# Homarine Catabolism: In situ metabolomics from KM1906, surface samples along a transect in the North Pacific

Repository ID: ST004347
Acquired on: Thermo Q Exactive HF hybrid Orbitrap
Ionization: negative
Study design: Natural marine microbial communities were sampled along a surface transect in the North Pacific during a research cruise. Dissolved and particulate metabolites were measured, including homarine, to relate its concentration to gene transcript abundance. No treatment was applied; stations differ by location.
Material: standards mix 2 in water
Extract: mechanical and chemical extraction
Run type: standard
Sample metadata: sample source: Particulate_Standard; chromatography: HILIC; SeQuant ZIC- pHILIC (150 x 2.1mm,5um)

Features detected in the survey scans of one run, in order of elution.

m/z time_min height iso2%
116.019 17.34 4.7e4 -
166.061 17.34 3.5e4 -
102.027 17.36 7.2e4 -
61.027 17.36 6.7e4 -
235.122 17.36 5.6e4 -
123.901 17.36 5.4e4 -
61.001 17.39 1.5e5 -
138.913 17.40 5.0e4 -
99.019 17.42 3.6e4 -
93.017 17.43 5.7e4 -
211.063 17.43 5.6e4 -
109.941 17.45 6.5e4 -
71.013 17.47 6.4e4 -
143.070 17.47 5.7e4 -
215.083 17.47 5.2e4 -
227.009 17.48 9.9e4 -
112.998 17.48 6.7e4 -
61.036 17.48 5.0e4 -
173.977 17.50 5.0e4 -
61.001 17.51 2.3e5 -
189.078 17.53 1.1e5 -
173.083 17.53 7.4e4 -
134.984 17.54 4.6e4 -
114.934 17.54 4.2e4 -
99.019 17.57 5.9e4 -
121.051 17.59 1.9e5 -
120.056 17.59 1.8e5 -
148.051 17.59 1.7e5 -
122.035 17.59 1.6e5 -
105.045 17.59 1.5e5 -
136.051 17.59 1.4e5 -
107.024 17.59 1.1e5 -
186.078 17.59 8.7e4 -
177.078 17.59 8.2e4 -
162.067 17.59 8.1e4 -
110.035 17.59 7.8e4 -
108.019 17.59 7.2e4 -
146.072 17.59 5.4e4 -
135.944 17.60 2.2e5 -
107.043 17.60 1.2e5 -
